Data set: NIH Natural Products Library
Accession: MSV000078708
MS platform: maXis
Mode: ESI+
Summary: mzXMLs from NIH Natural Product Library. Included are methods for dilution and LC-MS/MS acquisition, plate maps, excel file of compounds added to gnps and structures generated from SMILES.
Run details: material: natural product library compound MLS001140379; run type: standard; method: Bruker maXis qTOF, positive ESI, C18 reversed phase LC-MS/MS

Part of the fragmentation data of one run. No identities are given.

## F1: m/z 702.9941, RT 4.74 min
- 147.9144 (19)
- 148.0760 (15)
- 176.0452 (29)
- 187.0388 (17)
- 189.0536 (100)
- 190.0544 (23)
- 192.0310 (15)
- 217.0473 (36)
- 352.1172 (71)
- 353.1205 (24)

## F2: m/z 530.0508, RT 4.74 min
- 207.9674 (71)
- 248.0666 (82)
- 277.1527 (100)
- 278.1562 (55)
- 307.2203 (56)
- 318.9646 (52)
- 335.1133 (62)
- 374.1136 (55)
- 437.0858 (55)
- 500.1036 (54)

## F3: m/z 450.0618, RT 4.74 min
- 133.0776 (8)
- 160.0861 (100)
- 161.0919 (8)
- 175.0932 (8)
- 221.0453 (9)
- 228.1466 (7)
- 231.1329 (7)
- 271.1539 (39)
- 272.1586 (19)
- 283.1654 (8)

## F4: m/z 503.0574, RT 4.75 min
- 128.9392 (14)
- 163.1245 (13)
- 188.0687 (35)
- 217.0940 (22)
- 310.1541 (100)
- 311.1535 (13)
- 313.1143 (42)
- 338.1477 (25)
- 339.1473 (20)
- 356.1568 (42)

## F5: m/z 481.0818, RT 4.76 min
- 119.0605 (18)
- 133.0432 (18)
- 147.0548 (67)
- 163.1221 (70)
- 175.0873 (22)
- 189.1004 (31)
- 217.0968 (100)
- 218.0989 (23)
- 260.1749 (28)
- 288.1685 (62)

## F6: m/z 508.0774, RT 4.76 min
- 100.9108 (25)
- 112.0759 (36)
- 144.1018 (100)
- 155.0151 (73)
- 156.0178 (22)
- 189.0637 (20)
- 226.0874 (83)
- 255.1702 (73)
- 256.1742 (65)
- 302.1651 (20)

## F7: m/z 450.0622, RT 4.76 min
- 97.9243 (11)
- 159.8140 (10)
- 160.0869 (100)
- 161.0907 (12)
- 170.0678 (10)
- 246.1314 (9)
- 250.1947 (10)
- 256.8112 (10)
- 271.1547 (46)
- 272.1489 (14)

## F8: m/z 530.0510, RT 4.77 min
- 236.0360 (43)
- 248.0711 (100)
- 249.0658 (45)
- 255.1649 (57)
- 256.9305 (46)
- 264.1217 (49)
- 277.1445 (83)
- 278.1604 (58)
- 461.8943 (45)
- 484.3479 (46)

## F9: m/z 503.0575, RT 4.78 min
- 188.0658 (71)
- 213.0973 (13)
- 218.1033 (14)
- 257.0892 (14)
- 291.0699 (15)
- 310.1507 (100)
- 311.1585 (22)
- 313.1112 (17)
- 338.1544 (14)
- 356.1571 (53)

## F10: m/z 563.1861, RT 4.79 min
- 107.9718 (80)
- 229.0224 (72)
- 260.0940 (72)
- 264.8273 (84)
- 327.0661 (100)
- 394.6567 (77)
- 396.0021 (75)
- 396.4696 (87)
- 493.2025 (100)
- 533.4569 (74)

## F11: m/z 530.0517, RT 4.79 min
- 95.0369 (27)
- 229.0796 (30)
- 233.0610 (36)
- 248.0639 (28)
- 249.0846 (27)
- 277.1508 (100)
- 303.1415 (26)
- 330.1617 (27)
- 458.1847 (31)
- 528.2111 (27)

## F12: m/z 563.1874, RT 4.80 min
- 156.0349 (80)
- 226.9550 (100)
- 250.1751 (89)
- 251.1802 (89)
- 252.1726 (79)
- 274.1289 (98)
- 291.0524 (89)
- 305.1410 (77)
- 470.0403 (79)
- 544.9974 (91)

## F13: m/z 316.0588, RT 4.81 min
- 105.0381 (100)
- 119.0632 (59)
- 133.0294 (81)
- 133.0738 (51)
- 163.0322 (48)
- 163.0500 (60)
- 177.0527 (62)
- 187.0876 (48)
- 197.0917 (54)
- 248.2625 (54)

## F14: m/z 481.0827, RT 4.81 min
- 119.0615 (32)
- 147.0549 (58)
- 161.0324 (25)
- 163.1210 (37)
- 189.1021 (27)
- 217.0952 (49)
- 251.1832 (25)
- 260.1788 (36)
- 288.1700 (100)
- 289.1724 (44)

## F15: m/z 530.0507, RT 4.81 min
- 141.1410 (32)
- 174.1332 (35)
- 243.1151 (33)
- 248.0733 (50)
- 277.1507 (100)
- 306.7040 (30)
- 362.1166 (32)
- 371.8733 (30)
- 482.3840 (40)
- 483.3918 (32)

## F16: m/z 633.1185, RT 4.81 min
- 105.0735 (16)
- 112.0741 (16)
- 144.1001 (41)
- 155.0169 (38)
- 167.2043 (12)
- 240.1030 (12)
- 255.0665 (14)
- 255.1694 (50)
- 366.2388 (100)
- 367.2408 (30)

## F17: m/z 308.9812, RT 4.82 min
- 130.0650 (32)
- 135.0811 (23)
- 151.1121 (29)
- 168.0672 (62)
- 183.0565 (89)
- 184.0596 (28)
- 252.0533 (92)
- 253.0565 (32)
- 267.0738 (100)
- 268.0698 (29)

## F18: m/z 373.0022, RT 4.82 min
- 253.0853 (28)
- 269.0794 (23)
- 297.0742 (26)
- 312.0975 (100)
- 315.0866 (28)
- 327.0859 (29)
- 340.0918 (23)
- 343.0808 (27)
- 357.0948 (50)
- 358.1026 (41)

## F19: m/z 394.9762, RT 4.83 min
- 119.0872 (53)
- 195.9730 (38)
- 249.8897 (44)
- 269.0615 (47)
- 299.0667 (39)
- 337.0717 (52)
- 356.0523 (53)
- 365.0571 (100)
- 380.0864 (79)
- 381.0894 (41)

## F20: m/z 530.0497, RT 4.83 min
- 156.9363 (85)
- 240.0990 (78)
- 240.2409 (70)
- 241.9251 (77)
- 246.1285 (92)
- 251.9105 (75)
- 320.8834 (100)
- 336.1452 (73)
- 370.1638 (87)
- 430.0119 (77)

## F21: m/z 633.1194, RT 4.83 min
- 104.9757 (12)
- 112.0766 (33)
- 144.1030 (20)
- 155.0143 (19)
- 184.0394 (18)
- 241.1054 (12)
- 255.1686 (68)
- 316.0955 (12)
- 366.2367 (100)
- 367.2453 (24)

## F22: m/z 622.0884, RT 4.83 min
- 250.1768 (52)
- 251.1801 (23)
- 365.0606 (10)
- 374.1569 (8)
- 380.0871 (21)
- 381.0807 (15)
- 395.1089 (100)
- 396.1226 (24)
- 397.1024 (10)
- 426.0548 (9)

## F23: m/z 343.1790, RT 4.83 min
- 111.9350 (11)
- 183.1734 (27)
- 187.1232 (11)
- 191.0229 (12)
- 227.1111 (12)
- 233.1160 (12)
- 238.0741 (16)
- 240.2310 (100)
- 241.2315 (25)
- 242.2410 (13)

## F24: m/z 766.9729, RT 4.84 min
- 380.0857 (15)
- 381.0875 (6)
- 395.1086 (100)
- 396.1115 (29)
- 397.1154 (9)
- 413.1149 (5)

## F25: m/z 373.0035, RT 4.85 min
- 253.0848 (22)
- 297.0737 (20)
- 312.0988 (100)
- 313.1006 (19)
- 315.0858 (21)
- 327.0859 (21)
- 340.0934 (29)
- 343.0802 (32)
- 357.0961 (56)
- 358.1033 (35)

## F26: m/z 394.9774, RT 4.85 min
- 107.9679 (37)
- 135.0789 (18)
- 226.0835 (19)
- 230.0936 (20)
- 255.0572 (19)
- 365.0621 (100)
- 366.0482 (21)
- 380.0849 (75)
- 380.3653 (25)
- 381.0896 (33)

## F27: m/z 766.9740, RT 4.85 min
- 380.0854 (18)
- 381.0896 (5)
- 395.1089 (100)
- 396.1117 (25)

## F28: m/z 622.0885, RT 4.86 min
- 135.0373 (10)
- 250.1767 (51)
- 251.1810 (11)
- 380.0842 (52)
- 381.0930 (17)
- 394.2581 (10)
- 395.1080 (100)
- 396.1151 (31)
- 397.1182 (14)
- 539.1038 (11)

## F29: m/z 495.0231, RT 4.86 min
- 168.0935 (80)
- 290.3577 (85)
- 301.0492 (73)
- 358.1247 (78)
- 367.0992 (82)
- 394.1119 (82)
- 396.3157 (75)
- 442.0623 (100)
- 488.8356 (80)
- 491.7839 (80)

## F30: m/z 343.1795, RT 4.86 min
- 104.9615 (28)
- 157.0012 (43)
- 162.0690 (33)
- 163.0764 (34)
- 186.0684 (31)
- 216.0290 (27)
- 240.2317 (100)
- 241.2322 (29)
- 255.1207 (31)
- 290.1238 (28)

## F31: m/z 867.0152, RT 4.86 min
- 250.1699 (4)
- 395.1037 (7)
- 495.1894 (100)
- 496.1906 (28)
- 497.1930 (11)

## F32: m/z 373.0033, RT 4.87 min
- 241.0857 (24)
- 253.0860 (35)
- 297.0749 (25)
- 312.0963 (100)
- 313.0982 (25)
- 327.0851 (30)
- 340.0938 (33)
- 343.0797 (40)
- 357.0948 (51)
- 358.1049 (29)

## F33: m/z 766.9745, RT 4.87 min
- 380.0843 (15)
- 381.0907 (5)
- 395.1089 (100)
- 396.1098 (38)
- 398.1226 (5)
- 413.1206 (4)

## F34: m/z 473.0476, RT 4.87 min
- 213.0899 (5)
- 241.0849 (100)
- 242.0876 (14)
- 255.0992 (13)
- 283.0938 (36)
- 284.0983 (10)

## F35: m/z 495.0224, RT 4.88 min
- 145.0645 (81)
- 250.1694 (81)
- 326.8536 (87)
- 336.7433 (92)
- 336.7688 (85)
- 347.1326 (91)
- 383.1138 (83)
- 471.9489 (91)
- 477.8780 (81)
- 492.1890 (100)

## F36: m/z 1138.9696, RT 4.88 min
- 153.1592 (10)
- 210.0906 (8)
- 234.1652 (10)
- 272.2535 (11)
- 291.1581 (8)
- 380.0784 (11)
- 393.0873 (12)
- 395.1086 (100)
- 396.1111 (31)
- 413.1051 (8)

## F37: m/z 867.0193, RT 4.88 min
- 135.0023 (6)
- 158.9671 (5)
- 355.3423 (5)
- 380.0935 (5)
- 388.4380 (7)
- 394.1427 (7)
- 395.1083 (14)
- 396.1086 (9)
- 495.1888 (100)
- 496.1877 (22)

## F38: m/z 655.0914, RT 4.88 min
- 186.9105 (36)
- 199.0270 (43)
- 286.1603 (45)
- 365.0725 (36)
- 374.1716 (34)
- 388.2193 (100)
- 388.2549 (33)
- 390.2367 (43)
- 484.2995 (44)
- 615.3688 (33)

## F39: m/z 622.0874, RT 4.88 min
- 186.0462 (34)
- 250.1739 (60)
- 311.1604 (29)
- 329.1641 (31)
- 373.1444 (27)
- 380.0672 (33)
- 380.1045 (36)
- 395.1077 (100)
- 411.0984 (34)
- 418.8177 (31)

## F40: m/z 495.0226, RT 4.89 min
- 160.1058 (95)
- 178.9749 (78)
- 265.0764 (84)
- 265.1122 (89)
- 351.2792 (85)
- 374.8954 (100)
- 419.1718 (93)
- 450.6830 (89)
- 476.2257 (87)
- 493.3196 (80)

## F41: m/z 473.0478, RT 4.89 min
- 191.1215 (11)
- 208.9352 (11)
- 209.1827 (11)
- 213.0878 (22)
- 241.0845 (100)
- 242.0867 (26)
- 255.0981 (23)
- 283.0939 (43)
- 284.1015 (13)
- 383.1758 (10)

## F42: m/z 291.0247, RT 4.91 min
- 130.9628 (38)
- 145.1027 (39)
- 155.0814 (40)
- 160.0840 (60)
- 161.0894 (39)
- 175.0770 (46)
- 176.0791 (58)
- 218.0909 (84)
- 218.9017 (46)
- 219.1007 (100)

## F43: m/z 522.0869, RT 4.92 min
- 112.0738 (42)
- 144.1012 (62)
- 145.1087 (9)
- 154.9874 (13)
- 155.0143 (36)
- 179.0576 (8)
- 184.0425 (29)
- 240.1048 (27)
- 255.1699 (100)
- 257.1766 (7)

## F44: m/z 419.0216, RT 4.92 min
- 172.9270 (78)
- 221.0745 (94)
- 240.8795 (67)
- 248.0735 (90)
- 250.0750 (63)
- 286.0593 (82)
- 286.8779 (100)
- 298.1067 (84)
- 334.3262 (75)
- 417.2551 (61)

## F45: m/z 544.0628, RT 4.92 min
- 119.9791 (22)
- 191.0088 (19)
- 196.0228 (18)
- 262.0877 (19)
- 277.1527 (100)
- 278.1564 (21)
- 278.1608 (38)
- 358.4405 (20)
- 530.2712 (18)
- 536.2092 (20)

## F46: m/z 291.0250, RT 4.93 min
- 145.0669 (41)
- 147.0827 (26)
- 156.0298 (25)
- 177.0623 (28)
- 191.0721 (33)
- 191.1244 (26)
- 203.0600 (26)
- 218.0929 (94)
- 219.0997 (100)
- 289.2966 (25)

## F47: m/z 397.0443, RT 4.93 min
- 112.0750 (40)
- 144.1009 (40)
- 153.9954 (21)
- 155.0159 (100)
- 179.0283 (25)
- 221.0716 (20)
- 226.0865 (36)
- 295.1963 (17)
- 338.0374 (29)
- 353.0552 (28)

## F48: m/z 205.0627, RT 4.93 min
- 108.0835 (31)
- 128.0519 (100)
- 133.1012 (52)
- 138.1025 (23)
- 178.0842 (32)
- 181.2213 (4)
- 195.0320 (41)

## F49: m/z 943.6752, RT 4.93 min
- 286.0997 (44)
- 471.3006 (36)
- 495.3069 (34)
- 533.1258 (33)
- 544.2358 (100)
- 544.7552 (37)
- 545.2465 (47)
- 546.2567 (62)
- 550.1431 (33)
- 646.4158 (33)

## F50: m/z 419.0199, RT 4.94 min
- 121.0696 (52)
- 131.0610 (61)
- 155.0164 (62)
- 177.0527 (60)
- 227.1408 (75)
- 229.0917 (51)
- 237.9418 (44)
- 248.0696 (100)
- 280.8557 (47)
- 341.1148 (65)

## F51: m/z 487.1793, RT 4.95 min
- 161.1352 (97)
- 179.1430 (57)
- 187.1437 (99)
- 189.1479 (58)
- 209.1312 (58)
- 217.1300 (53)
- 251.1937 (56)
- 367.3390 (56)
- 407.3223 (86)
- 425.3366 (100)

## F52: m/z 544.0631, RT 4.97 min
- 234.1088 (9)
- 255.1722 (7)
- 262.0856 (16)
- 264.0806 (8)
- 277.1526 (100)
- 278.1584 (12)
- 280.1001 (10)
- 305.1364 (8)
- 541.2320 (27)
- 542.2355 (8)

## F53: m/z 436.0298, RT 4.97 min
- 142.0865 (51)
- 171.0841 (54)
- 172.1061 (67)
- 187.0969 (83)
- 203.0712 (73)
- 218.1172 (100)
- 279.0923 (51)
- 325.1646 (46)
- 358.1252 (74)
- 390.1604 (51)

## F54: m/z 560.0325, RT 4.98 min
- 156.0770 (70)
- 246.8781 (62)
- 355.0534 (70)
- 405.0956 (89)
- 474.9240 (68)
- 498.1991 (100)
- 504.2188 (81)
- 522.7587 (77)
- 543.0286 (68)
- 544.2304 (85)

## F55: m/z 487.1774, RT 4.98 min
- 107.0843 (58)
- 143.0888 (62)
- 151.0727 (58)
- 159.1227 (66)
- 189.1265 (79)
- 192.1797 (55)
- 195.1118 (52)
- 201.0650 (55)
- 241.1575 (59)
- 255.2092 (100)

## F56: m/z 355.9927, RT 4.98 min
- 117.0338 (36)
- 121.0301 (56)
- 134.0356 (14)
- 145.0277 (94)
- 149.0563 (21)
- 164.0332 (14)
- 177.0543 (100)
- 178.0619 (29)
- 184.0104 (15)
- 213.0986 (14)

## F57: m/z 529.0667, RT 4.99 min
- 133.0382 (46)
- 135.0541 (61)
- 147.0539 (93)
- 161.0347 (51)
- 163.1229 (49)
- 217.0970 (100)
- 244.1070 (88)
- 245.1144 (50)
- 308.1729 (51)
- 336.1675 (69)

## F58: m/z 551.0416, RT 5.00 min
- 188.0728 (39)
- 255.1666 (87)
- 261.0320 (34)
- 358.1504 (100)
- 359.1537 (53)
- 386.1433 (31)
- 387.1503 (42)
- 404.1524 (67)
- 405.1688 (82)
- 548.2478 (55)

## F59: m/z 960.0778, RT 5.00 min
- 299.1695 (10)
- 302.1354 (27)
- 353.1202 (12)
- 427.1660 (8)
- 544.2440 (26)
- 566.2200 (26)
- 621.2456 (11)
- 681.2516 (100)
- 682.2500 (42)
- 683.2570 (15)

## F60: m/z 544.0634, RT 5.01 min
- 144.1015 (13)
- 262.0864 (28)
- 263.0879 (4)
- 277.1512 (100)
- 278.1552 (18)
- 290.1107 (5)
- 333.1670 (5)
- 541.2374 (13)
- 541.7362 (10)
- 542.2400 (7)
